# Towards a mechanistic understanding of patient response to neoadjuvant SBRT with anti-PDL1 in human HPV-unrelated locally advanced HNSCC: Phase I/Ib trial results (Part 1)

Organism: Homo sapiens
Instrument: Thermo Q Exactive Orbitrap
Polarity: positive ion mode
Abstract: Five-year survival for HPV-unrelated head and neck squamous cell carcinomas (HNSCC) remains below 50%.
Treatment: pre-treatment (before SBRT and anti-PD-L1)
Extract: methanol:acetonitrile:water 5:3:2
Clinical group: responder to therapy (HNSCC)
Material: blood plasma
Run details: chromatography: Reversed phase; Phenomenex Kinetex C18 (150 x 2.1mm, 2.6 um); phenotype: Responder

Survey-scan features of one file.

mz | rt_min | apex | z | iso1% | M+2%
215.164 | 0.40 | 1.9e4 | - | - | -
263.149 | 0.41 | 2.3e4 | - | - | -
129.091 | 0.41 | 2.2e4 | - | - | -
186.112 | 0.42 | 2.1e4 | - | - | -
269.247 | 0.43 | 2.8e4 | - | - | -
253.216 | 0.43 | 2.5e4 | - | - | -
168.102 | 0.43 | 2.2e4 | - | - | -
129.102 | 0.43 | 2.1e4 | - | - | -
162.112 | 0.43 | 2.0e4 | - | - | -
221.117 | 0.43 | 1.9e4 | - | - | -
107.086 | 0.44 | 2.5e4 | - | - | -
138.986 | 0.44 | 2.1e4 | - | - | -
80.026 | 0.44 | 2.0e4 | - | - | -
130.078 | 0.45 | 2.0e4 | - | - | -
109.065 | 0.46 | 2.3e4 | - | - | -
611.187 | 0.46 | 3.0e4 | - | - | -
337.075 | 0.46 | 2.9e4 | - | - | -
211.133 | 0.46 | 2.1e4 | - | - | -
125.043 | 0.47 | 2.3e4 | - | - | -
482.154 | 0.48 | 2.7e4 | - | - | -
113.108 | 0.48 | 2.7e4 | - | - | -
97.065 | 0.48 | 2.7e4 | - | - | -
141.102 | 0.48 | 2.4e4 | - | - | -
171.076 | 0.48 | 2.4e4 | - | - | -
159.065 | 0.48 | 2.3e4 | - | - | -
146.060 | 0.48 | 2.3e4 | - | - | -
182.058 | 0.48 | 2.1e4 | - | - | -
148.097 | 0.48 | 2.1e4 | - | - | -
227.164 | 0.48 | 2.1e4 | - | - | -
105.092 | 0.48 | 2.0e4 | - | - | -
172.170 | 0.48 | 1.9e4 | - | - | -
184.986 | 0.48 | 1.9e5 | - | - | -
195.993 | 0.48 | 1.6e5 | - | - | -
167.999 | 0.48 | 1.4e5 | - | - | -
126.972 | 0.48 | 1.3e5 | - | - | -
156.991 | 0.48 | 1.3e5 | - | - | -
129.054 | 0.48 | 1.2e5 | - | - | -
109.522 | 0.48 | 7.8e4 | - | - | -
186.981 | 0.48 | 7.1e4 | - | - | -
110.522 | 0.48 | 5.7e4 | - | - | -
161.970 | 0.48 | 5.4e4 | - | - | -
174.957 | 0.48 | 4.9e4 | - | - | -
166.991 | 0.48 | 3.8e4 | - | - | -
125.964 | 0.48 | 3.7e4 | - | - | -
108.518 | 0.48 | 3.7e4 | - | - | -
140.962 | 0.48 | 3.7e4 | - | - | -
121.040 | 0.48 | 2.8e4 | - | - | -
159.962 | 0.48 | 2.8e4 | - | - | -
215.164 | 0.48 | 2.5e4 | - | - | -
163.112 | 0.48 | 2.4e4 | - | - | -
80.025 | 0.48 | 2.3e4 | - | - | -
71.050 | 0.48 | 2.2e4 | - | - | -
159.006 | 0.48 | 2.2e4 | - | - | -
85.085 | 0.48 | 2.2e4 | - | - | -
335.119 | 0.48 | 2.0e4 | - | - | -
98.014 | 0.49 | 6.1e4 | - | - | -
112.967 | 0.49 | 5.1e4 | - | - | -
111.522 | 0.49 | 3.7e4 | - | - | -
153.993 | 0.49 | 3.4e4 | - | - | -
143.959 | 0.49 | 3.0e4 | - | - | -
100.511 | 0.50 | 6.1e4 | - | - | -
116.972 | 0.50 | 3.7e4 | - | - | -
140.996 | 0.50 | 3.8e4 | - | - | -
165.983 | 0.50 | 2.9e4 | - | - | -
157.974 | 0.50 | 2.7e4 | - | - | -
68.994 | 0.50 | 2.4e4 | - | - | -
151.937 | 0.50 | 2.1e4 | - | - | -
213.983 | 0.51 | 4.5e4 | - | - | -
120.081 | 0.51 | 1.9e4 | - | - | -
90.977 | 0.52 | 3.2e4 | - | - | -
165.091 | 0.52 | 2.5e4 | - | - | -
110.522 | 0.53 | 1.2e5 | - | - | -
109.023 | 0.53 | 9.7e4 | - | - | -
99.014 | 0.53 | 7.0e4 | - | - | -
78.000 | 0.53 | 4.7e4 | - | - | -
139.963 | 0.53 | 3.9e4 | - | - | -
138.995 | 0.53 | 3.5e4 | - | - | -
114.964 | 0.53 | 3.3e4 | - | - | -
190.979 | 0.54 | 5.6e4 | - | - | -
89.507 | 0.55 | 1.8e5 | - | - | -
112.018 | 0.55 | 1.7e5 | - | - | -
177.051 | 0.55 | 1.5e5 | - | - | -
103.521 | 0.55 | 1.4e5 | - | - | -
158.981 | 0.55 | 1.2e5 | - | - | -
276.954 | 0.56 | 3.2e5 | - | - | -
143.004 | 0.56 | 3.0e5 | - | - | -
177.518 | 0.56 | 3.0e5 | - | - | -
107.031 | 0.56 | 2.9e5 | - | - | -
159.024 | 0.56 | 2.5e5 | - | - | -
245.915 | 0.56 | 2.4e5 | - | - | -
142.034 | 0.56 | 2.0e5 | - | - | -
184.030 | 0.56 | 1.9e5 | - | - | -
161.014 | 0.56 | 1.7e5 | - | - | -
101.459 | 0.56 | 1.6e5 | - | - | -
225.987 | 0.56 | 1.3e5 | - | - | -
260.924 | 0.56 | 1.3e5 | - | - | -
442.878 | 0.56 | 1.2e5 | - | - | -
188.023 | 0.56 | 3.2e5 | - | - | -
155.505 | 0.56 | 3.1e5 | - | - | -
149.016 | 0.56 | 3.1e5 | - | - | -
106.029 | 0.56 | 3.1e5 | - | - | -
193.002 | 0.56 | 2.9e5 | - | - | -
79.517 | 0.56 | 2.7e5 | - | - | -
180.044 | 0.56 | 2.6e5 | - | - | -
247.948 | 0.56 | 2.5e5 | - | - | -
302.003 | 0.56 | 2.5e5 | - | - | -
124.544 | 0.56 | 2.4e5 | - | - | -
218.984 | 0.56 | 2.4e5 | - | - | -
118.548 | 0.56 | 2.3e5 | - | - | -
165.051 | 0.56 | 2.2e5 | - | - | -
140.011 | 0.56 | 2.2e5 | - | - | -
270.964 | 0.56 | 2.2e5 | - | - | -
96.535 | 0.56 | 2.2e5 | - | - | -
106.992 | 0.56 | 2.1e5 | - | - | -
127.003 | 0.56 | 2.0e5 | - | - | -
325.061 | 0.56 | 2.0e5 | - | - | -
134.992 | 0.56 | 1.9e5 | - | - | -
260.977 | 0.56 | 1.9e5 | - | - | -
172.045 | 0.56 | 1.9e5 | - | - | -
107.040 | 0.56 | 1.9e5 | - | - | -
136.007 | 0.56 | 1.8e5 | - | - | -
99.045 | 0.56 | 1.8e5 | - | - | -
197.041 | 0.56 | 1.7e5 | - | - | -
65.966 | 0.56 | 1.6e5 | - | - | -
372.924 | 0.56 | 1.6e5 | - | - | -
91.529 | 0.56 | 1.6e5 | - | - | -
325.019 | 0.56 | 1.5e5 | - | - | -
353.947 | 0.56 | 1.4e5 | - | - | -
410.951 | 0.56 | 1.4e5 | - | - | -
85.516 | 0.56 | 1.3e5 | - | - | -
340.997 | 0.56 | 1.3e5 | - | - | -
103.549 | 0.56 | 1.2e5 | - | - | -
105.025 | 0.56 | 1.2e5 | - | - | -
95.543 | 0.56 | 1.2e5 | - | - | -
140.002 | 0.56 | 1.1e5 | - | - | -
212.032 | 0.56 | 9.5e4 | - | - | -
88.526 | 0.57 | 3.4e5 | - | - | -
195.061 | 0.57 | 3.3e5 | - | - | -
213.018 | 0.57 | 3.2e5 | - | - | -
84.038 | 0.57 | 3.1e5 | - | - | -
138.511 | 0.57 | 3.0e5 | - | - | -
101.053 | 0.57 | 2.6e5 | - | - | -
163.003 | 0.57 | 2.4e5 | - | - | -
157.028 | 0.57 | 2.4e5 | - | - | -
145.497 | 0.57 | 2.3e5 | - | - | -
81.018 | 0.57 | 2.3e5 | - | - | -
190.002 | 0.57 | 2.3e5 | - | - | -
346.909 | 0.57 | 2.2e5 | - | - | -
144.992 | 0.57 | 2.1e5 | - | - | -
80.035 | 0.57 | 2.1e5 | - | - | -
93.025 | 0.57 | 2.1e5 | - | - | -
233.492 | 0.57 | 2.0e5 | - | - | -
103.532 | 0.57 | 1.9e5 | - | - | -
92.025 | 0.57 | 1.9e5 | - | - | -
80.017 | 0.57 | 1.6e5 | - | - | -
65.012 | 0.57 | 1.6e5 | - | - | -
170.041 | 0.57 | 1.6e5 | - | - | -
89.546 | 0.57 | 1.6e5 | - | - | -
166.010 | 0.57 | 1.6e5 | - | - | -
224.990 | 0.57 | 1.5e5 | - | - | -
158.012 | 0.57 | 1.3e5 | - | - | -
98.524 | 0.57 | 1.2e5 | - | - | -
92.043 | 0.57 | 1.2e5 | - | - | -
174.025 | 0.57 | 1.2e5 | - | - | -
174.995 | 0.57 | 9.6e4 | - | - | -
80.989 | 0.58 | 3.4e5 | - | - | -
474.833 | 0.58 | 3.3e5 | - | - | -
258.944 | 0.58 | 3.3e5 | - | - | -
286.942 | 0.58 | 3.1e5 | - | - | -
143.011 | 0.58 | 3.1e5 | - | - | -
204.990 | 0.58 | 2.9e5 | - | - | -
106.964 | 0.58 | 2.8e5 | - | - | -
328.898 | 0.58 | 2.7e5 | - | - | -
225.503 | 0.58 | 2.6e5 | - | - | -
146.500 | 0.58 | 2.5e5 | - | - | -
130.492 | 0.58 | 2.5e5 | - | - | -
181.028 | 0.58 | 2.5e5 | - | - | -
104.532 | 0.58 | 2.4e5 | - | - | -
277.957 | 0.58 | 2.3e5 | - | - | -
263.926 | 0.58 | 2.2e5 | - | - | -
182.902 | 0.58 | 2.1e5 | - | - | -
126.983 | 0.58 | 2.1e5 | - | - | -
269.968 | 0.58 | 2.1e5 | - | - | -
88.953 | 0.58 | 2.0e5 | - | - | -
74.976 | 0.58 | 2.0e5 | - | - | -
91.528 | 0.58 | 2.0e5 | - | - | -
175.003 | 0.58 | 1.8e5 | - | - | -
193.028 | 0.58 | 1.7e5 | - | - | -
236.959 | 0.58 | 1.6e5 | - | - | -
75.033 | 0.58 | 1.5e5 | - | - | -
154.907 | 0.58 | 1.5e5 | - | - | -
134.012 | 0.58 | 1.5e5 | - | - | -
90.020 | 0.58 | 1.4e5 | - | - | -
236.921 | 0.58 | 1.4e5 | - | - | -
66.020 | 0.58 | 1.3e5 | - | - | -
124.974 | 0.58 | 1.3e5 | - | - | -
73.029 | 0.58 | 1.2e5 | - | - | -
238.000 | 0.59 | 2.3e5 | - | - | -
177.996 | 0.59 | 2.1e5 | - | - | -
113.529 | 0.59 | 1.5e5 | - | - | -
